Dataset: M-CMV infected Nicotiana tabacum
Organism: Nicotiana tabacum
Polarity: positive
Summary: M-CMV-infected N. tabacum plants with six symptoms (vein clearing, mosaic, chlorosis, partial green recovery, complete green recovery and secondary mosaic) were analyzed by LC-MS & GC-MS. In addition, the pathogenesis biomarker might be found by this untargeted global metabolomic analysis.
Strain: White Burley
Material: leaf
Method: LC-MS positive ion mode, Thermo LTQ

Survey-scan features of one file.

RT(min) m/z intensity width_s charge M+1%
2.61 199.0 7.6e4 4 - -
2.61 219.1 5.0e4 2 - -
2.61 179.2 3.4e4 3 - -
2.61 215.1 2.7e4 2 - -
2.61 143.1 2.5e4 24 - -
2.62 611.3 3.5e4 5 - -
2.63 284.1 1.1e5 2 1 18
2.63 409.2 5.4e4 2 1 25
2.63 402.1 3.5e4 2 - -
2.63 292.4 3.4e4 13 - -
2.63 140.1 2.7e4 2 - -
2.63 225.2 2.7e4 2 - -
2.63 597.4 2.5e4 2 - -
2.63 536.4 2.5e4 2 - -
2.63 289.2 2.3e4 6 - -
2.63 300.0 4.2e4 2 - -
2.63 221.1 3.6e4 2 - -
2.63 461.5 3.2e4 3 - -
2.63 363.2 2.7e4 3 - -
2.63 265.1 2.7e4 3 - -
2.64 192.1 9.5e4 2 - -
2.64 358.3 9.5e4 2 - -
2.64 337.0 9.2e4 1 - -
2.64 388.1 4.2e4 2 - -
2.64 439.1 3.4e4 3 - -
2.64 220.1 2.7e4 6 - -
2.64 557.6 2.3e4 2 - -
2.65 421.4 1.1e5 2 1 41
2.65 324.2 8.4e4 2 1 22
2.65 354.0 6.3e4 2 - -
2.65 211.2 5.9e4 2 - -
2.65 336.3 5.7e4 2 - -
2.65 329.2 5.4e4 3 - -
2.65 190.2 5.1e4 2 - -
2.65 254.2 3.2e4 5 - -
2.65 330.3 3.0e4 2 - -
2.65 428.2 2.7e4 2 - -
2.65 365.3 2.2e4 4 - -
2.65 364.2 2.1e4 4 - -
2.65 375.1 6.5e4 2 - -
2.65 376.2 6.4e4 2 - -
2.65 374.4 4.0e4 2 - -
2.65 373.3 3.0e4 4 - -
2.65 433.3 2.2e4 4 - -
2.66 291.3 8.5e4 2 - -
2.66 480.2 7.2e4 2 1 23
2.66 591.2 5.2e4 2 1 23
2.66 575.0 4.8e4 4 - -
2.66 470.4 4.7e4 2 1 31
2.66 384.0 4.5e4 4 - -
2.66 381.5 4.5e4 1 - -
2.66 353.1 4.4e4 3 - -
2.66 596.8 3.9e4 2 - -
2.66 352.2 3.4e4 4 - -
2.66 485.2 2.3e4 3 - -
2.66 593.2 2.1e4 2 - -
2.67 384.8 1.2e5 2 - -
2.67 606.1 9.0e4 1 - -
2.67 288.2 7.6e4 6 - -
2.67 200.4 7.3e4 1 - -
2.67 258.1 5.3e4 4 - -
2.67 217.0 5.1e4 2 - -
2.67 574.1 5.1e4 4 - -
2.67 453.3 4.4e4 2 - -
2.67 454.3 4.1e4 2 - -
2.67 628.3 4.1e4 1 1 33
2.67 609.2 3.6e4 1 - -
2.67 448.2 3.5e4 2 1 32
2.67 610.1 3.1e4 2 - -
2.67 608.2 3.0e4 2 - -
2.67 605.1 3.0e4 2 - -
2.67 245.1 2.9e4 4 - -
2.67 383.3 2.9e4 2 - -
2.67 774.8 2.7e4 2 - -
2.67 259.2 2.7e4 2 - -
2.67 774.2 2.5e4 3 - -
2.67 401.2 2.4e4 5 - -
2.67 419.7 2.3e4 2 - -
2.67 594.2 2.3e4 3 - -
2.67 626.3 2.2e4 1 - -
2.67 501.3 2.1e4 3 - -
2.67 183.2 4.9e4 2 - -
2.67 366.4 3.2e4 2 - -
2.67 306.2 3.0e4 5 - -
2.67 598.4 2.6e4 4 - -
2.67 573.0 2.5e4 4 - -
2.67 413.4 2.5e4 3 - -
2.67 268.2 2.2e4 2 - -
2.68 206.2 5.7e4 2 - -
2.68 302.2 2.9e4 7 - -
2.68 316.1 2.6e4 4 - -
2.69 536.1 7.3e4 2 1 36
2.69 150.1 5.8e4 8 - -
2.69 266.3 3.2e4 7 - -
2.70 252.2 1.1e5 2 1 27
2.70 174.1 4.7e4 2 - -
2.70 210.0 3.6e4 5 - -
2.70 191.1 3.2e4 3 - -
2.71 702.0 6.3e4 1 1 32
2.71 328.4 6.0e4 2 - -
2.71 334.3 3.0e4 3 - -
2.71 227.2 2.7e4 2 - -
2.71 337.3 2.2e4 2 - -
2.71 148.0 2.1e4 6 - -
2.72 347.3 8.8e4 2 - -
2.72 295.3 5.8e4 4 - -
2.72 357.4 5.4e4 2 - -
2.72 333.3 4.0e4 3 - -
2.72 348.3 3.8e4 2 - -
2.72 290.3 3.7e4 5 - -
2.72 194.2 3.7e4 5 - -
2.72 762.5 3.4e4 2 1 49
2.72 349.3 2.7e4 2 - -
2.72 713.5 2.2e4 3 1 29
2.73 414.3 4.4e4 2 - -
2.74 256.3 4.7e4 3 - -
2.74 358.2 3.0e4 3 - -
2.74 457.4 5.5e4 2 1 37
2.74 452.2 5.4e4 2 - -
2.74 558.4 2.7e4 3 - -
2.74 218.1 2.7e4 6 - -
2.74 235.3 2.4e4 6 - -
2.75 440.3 6.8e4 2 1 41
2.75 436.3 4.3e4 2 - -
2.75 611.4 3.1e4 3 - -
2.75 216.1 2.8e4 3 - -
2.75 190.1 2.8e4 5 - -
2.75 468.5 2.6e4 2 - -
2.75 309.3 2.2e4 3 - -
2.76 195.2 5.0e4 5 - -
2.76 252.2 4.0e4 2 - -
2.76 406.3 2.4e4 4 - -
2.76 147.1 2.1e4 7 - -
2.76 272.3 3.7e4 3 - -
2.76 597.4 3.6e4 2 - -
2.76 378.4 3.1e4 2 - -
2.76 677.3 3.1e4 2 - -
2.76 363.3 2.9e4 4 - -
2.76 326.2 2.7e4 3 - -
2.77 616.0 1.0e5 4 - -
2.77 507.9 9.0e4 2 - -
2.77 331.2 6.2e4 2 - -
2.77 618.3 4.5e4 3 - -
2.77 420.6 4.2e4 2 - -
2.77 230.2 3.0e4 3 - -
2.77 377.4 2.6e4 2 - -
2.77 384.3 2.5e4 2 - -
2.77 590.1 2.5e4 2 - -
2.78 231.1 5.3e4 2 - -
2.78 851.8 5.2e4 2 - -
2.78 274.2 3.9e4 3 - -
2.78 223.1 3.9e4 2 - -
2.78 233.3 3.8e4 2 - -
2.78 619.3 3.5e4 2 1 45
2.78 602.4 3.3e4 2 - -
2.78 425.3 3.3e4 2 - -
2.78 510.2 2.8e4 3 - -
2.78 538.2 2.5e4 2 - -
2.78 654.1 2.5e4 2 - -
2.78 284.9 2.3e4 2 - -
2.78 477.6 1.1e5 2 - -
2.78 224.1 5.4e4 3 - -
2.78 479.9 5.2e4 2 1 28
2.78 850.8 3.7e4 2 - -
2.78 656.0 3.6e4 2 - -
2.78 486.1 3.3e4 2 1 37
2.78 284.1 3.2e4 3 - -
2.78 359.2 2.9e4 3 - -
2.78 596.3 2.7e4 2 - -
2.78 160.2 2.6e4 7 - -
2.78 367.9 2.5e4 2 - -
2.78 350.4 2.4e4 2 - -
2.78 380.2 2.4e4 3 - -
2.78 154.2 2.2e4 3 - -
2.78 283.3 2.1e4 5 - -
2.79 82.4 5.3e4 2 - -
2.79 419.3 4.8e4 2 - -
2.79 275.1 3.8e4 3 - -
2.79 483.9 3.4e4 4 - -
2.79 339.4 2.9e4 3 - -
2.79 351.1 2.9e4 3 - -
2.79 414.1 2.8e4 2 - -
2.80 375.4 3.6e4 6 - -
2.80 352.2 2.1e4 6 - -
2.80 194.0 6.2e4 2 - -
2.80 282.2 3.4e4 2 - -
2.80 241.2 2.9e4 2 - -
2.80 445.3 2.2e4 2 - -
2.80 427.5 2.0e4 4 - -
2.81 349.4 6.3e4 2 - -
2.81 374.3 3.0e4 3 - -
2.81 115.1 2.5e4 9 - -
2.82 424.3 3.0e4 2 - -
2.82 353.1 2.2e4 4 - -
2.82 291.1 2.1e4 4 - -
2.82 430.4 8.7e4 2 1 33
2.82 328.3 7.0e4 3 1 28
2.82 411.4 5.0e4 2 1 29
2.82 379.3 5.0e4 6 - -
2.82 167.0 4.8e4 4 - -
2.82 410.6 2.8e4 3 - -
2.83 370.2 9.3e4 4 1 34
2.83 292.4 2.4e4 4 - -
2.83 401.3 2.2e4 3 - -
2.83 190.2 2.1e4 5 - -
2.84 307.3 4.8e4 2 - -
2.84 317.3 4.7e4 2 - -
2.84 174.1 2.6e4 5 - -
2.84 217.2 7.0e4 2 - -
2.84 245.2 3.9e4 4 - -
2.84 301.4 3.2e4 4 - -
2.84 311.5 2.7e4 2 - -
2.85 332.3 6.4e4 2 - -
2.85 252.2 4.3e4 2 - -
2.85 365.3 4.1e4 3 - -
2.85 257.2 3.9e4 2 - -
2.85 218.1 2.4e4 4 - -
2.85 298.2 2.0e4 2 - -
2.86 425.3 6.4e4 2 1 33
2.86 340.3 5.8e4 2 - -
2.86 742.6 3.8e4 4 1 43
2.86 245.3 2.9e4 5 - -
2.86 347.4 2.8e4 7 - -
2.86 341.3 2.5e4 3 - -
2.86 189.1 2.3e4 4 - -
2.86 92.0 2.2e4 7 - -
2.87 188.1 9.2e4 2 - -
2.87 493.3 5.1e4 2 1 35
2.87 334.3 2.4e4 3 - -
2.87 296.2 2.4e4 4 - -
2.87 366.4 2.2e4 7 - -
2.88 562.9 1.2e5 2 - -
2.88 355.9 1.1e5 2 1 21
2.88 594.2 3.3e4 2 1 32
2.88 355.2 3.1e4 3 - -
2.88 361.3 2.5e4 4 - -
2.89 286.3 3.5e4 2 - -
2.89 373.1 2.9e4 2 - -
2.89 270.4 2.8e4 2 - -
2.89 659.7 2.7e4 3 - -
2.89 665.2 2.5e4 4 - -
2.89 372.3 2.2e4 2 - -
2.89 395.3 7.2e4 2 1 23
2.89 105.2 6.1e4 8 - -
2.89 287.2 6.0e4 3 - -
2.89 600.5 6.0e4 2 - -
2.89 416.3 5.4e4 2 1 32
2.89 393.4 2.2e4 3 - -
2.90 222.1 1.0e5 2 - -
2.90 256.3 7.1e4 3 - -
2.90 184.2 5.8e4 3 - -
2.90 178.1 4.9e4 2 - -
2.90 484.4 4.0e4 2 1 50
2.90 406.1 3.3e4 3 - -
2.90 284.4 2.8e4 2 - -
2.90 227.1 2.3e4 2 - -
2.90 458.2 2.2e4 2 - -
2.90 705.5 7.5e4 2 1 31
2.90 317.3 4.7e4 2 - -
2.90 339.2 4.3e4 5 - -
2.90 326.3 2.3e4 2 - -
2.91 699.5 3.1e4 2 - -
2.92 433.1 5.1e4 2 - -
2.92 440.4 4.0e4 2 - -
2.92 602.5 3.0e4 2 - -
2.92 321.2 2.8e4 2 - -
2.92 518.2 2.7e4 2 1 55
2.92 261.2 2.1e4 6 - -
2.93 239.2 8.5e4 2 - -
2.93 260.2 5.8e4 3 - -
2.93 444.7 2.9e4 3 - -
2.93 240.1 2.7e4 2 - -
2.93 462.2 2.4e4 4 - -
2.93 436.2 2.3e4 5 - -
2.93 419.6 2.1e4 3 - -
2.94 552.5 4.9e4 2 - -
2.94 430.3 4.4e4 2 - -
2.94 583.6 3.4e4 2 1 57
2.94 215.1 2.4e4 3 - -
2.94 662.3 2.3e4 8 1 47
2.94 582.5 2.1e4 2 - -
2.94 346.1 5.1e4 2 - -
2.94 463.2 5.1e4 3 1 37
2.94 441.3 3.9e4 2 1 48
2.95 404.1 4.8e4 2 - -
2.95 295.9 4.0e4 9 - -
2.95 506.3 3.2e4 4 - -
2.96 365.2 4.2e4 3 - -
2.96 360.3 3.9e4 2 - -
2.96 263.0 4.2e4 2 1 31
2.96 758.5 3.8e4 3 1 37
2.96 262.3 3.6e4 2 - -
2.96 399.3 3.6e4 2 1 37
2.96 251.2 3.2e4 2 - -
2.96 183.1 3.0e4 8 - -
2.96 742.5 2.5e4 3 - -
2.96 364.3 2.1e4 3 - -
2.97 288.3 1.2e5 5 - -
2.97 124.0 9.0e4 3 - -
2.97 166.1 5.1e4 7 - -
2.97 348.2 4.1e4 3 - -
2.98 375.1 3.6e4 4 - -
2.98 268.1 8.4e4 2 1 21
2.98 266.1 7.7e4 2 1 22
2.98 319.1 3.5e4 2 - -
2.98 317.2 3.4e4 2 - -
2.98 734.7 2.9e4 2 1 54
2.98 573.5 2.7e4 2 1 60
2.98 431.4 2.6e4 4 - -
2.98 482.4 2.5e4 4 - -
2.98 276.2 2.4e4 2 - -
2.98 613.5 2.3e4 3 - -
2.98 785.1 2.2e4 2 - -
2.98 590.1 2.1e4 2 1 49
2.99 486.3 6.5e4 3 - -
2.99 522.0 6.2e4 2 - -
2.99 265.1 5.2e4 3 - -
2.99 275.5 4.9e4 3 - -
2.99 277.1 4.1e4 3 - -
2.99 523.0 3.5e4 3 - -
2.99 523.9 3.2e4 2 1 41
2.99 521.4 2.9e4 2 - -
2.99 510.7 2.9e4 2 1 39
2.99 614.1 2.7e4 2 - -
2.99 532.3 2.3e4 3 1 49
2.99 667.1 2.3e4 3 - -
2.99 588.1 2.2e4 3 1 50
2.99 325.2 2.0e4 2 - -
3.00 265.4 8.3e4 2 - -
3.00 372.4 5.3e4 2 - -
3.00 231.2 4.7e4 2 - -
3.00 316.6 3.4e4 2 - -
3.00 157.2 2.3e4 3 - -
3.00 600.5 9.6e4 2 1 30
3.00 632.2 4.7e4 3 1 27
3.00 692.1 4.1e4 2 - -
3.00 630.0 3.3e4 2 - -
3.00 690.0 3.3e4 2 - -
3.00 691.2 2.6e4 1 - -
3.00 730.5 2.4e4 3 1 71
3.00 346.3 2.3e4 2 - -
3.00 351.3 2.0e4 3 - -
3.01 260.3 3.7e4 3 - -
3.01 404.2 3.4e4 3 - -
3.01 216.2 3.0e4 5 - -
3.02 387.1 8.2e4 2 1 41
3.02 580.5 7.1e4 3 1 35
3.02 409.4 4.7e4 2 1 38
3.02 762.5 4.4e4 5 1 42
3.02 313.7 2.1e4 6 - -
3.02 389.3 2.9e4 3 - -
3.02 604.4 2.4e4 1 - -
3.03 214.1 1.0e5 3 - -
3.03 219.2 9.5e4 2 - -
3.03 218.1 7.1e4 2 - -
3.03 553.6 5.3e4 2 - -
3.03 212.3 5.0e4 2 - -
3.03 552.5 4.6e4 3 - -
3.03 414.1 4.4e4 2 - -
3.03 215.1 3.7e4 4 - -
3.03 392.1 3.0e4 11 - -
3.04 213.0 1.0e5 2 - -
3.04 195.1 6.9e4 14 - -
3.04 142.1 5.1e4 2 - -
3.04 519.2 5.0e4 2 1 37
3.04 313.4 2.6e4 2 - -
3.04 390.5 2.3e4 4 - -
3.05 330.3 2.6e4 2 - -
3.05 343.3 2.4e4 2 - -
3.05 411.4 9.9e4 2 1 33
3.05 209.2 4.8e4 2 - -
3.05 446.3 2.2e4 3 - -
3.06 586.1 3.3e4 2 - -
3.06 443.5 3.2e4 2 - -
3.06 622.3 2.2e4 3 - -
3.07 300.3 2.5e4 2 - -
3.07 138.0 3.0e4 6 - -
3.07 758.5 2.6e4 3 - -
3.07 307.2 2.1e4 3 - -
3.07 499.5 2.0e4 6 - -
3.08 162.1 5.9e4 3 - -
3.08 370.2 4.2e4 3 - -
3.08 296.0 3.7e4 12 - -
3.08 494.0 3.3e4 2 1 43
3.08 492.2 2.9e4 4 - -
3.08 496.4 2.3e4 3 - -
3.08 497.4 2.0e4 3 - -
3.09 153.1 5.1e4 3 - -
3.09 220.2 4.1e4 3 - -
3.09 586.4 3.2e4 3 - -
3.09 368.3 2.8e4 2 - -
3.09 145.1 2.2e4 11 - -
3.09 292.3 2.7e4 6 - -
3.10 736.2 4.9e4 3 1 22
3.11 182.2 6.6e4 3 - -
3.11 580.5 5.8e4 3 - -
3.11 498.5 2.6e4 3 - -
3.12 266.1 7.3e4 2 - -
3.12 290.3 7.3e4 4 - -
3.12 322.3 3.1e4 6 - -
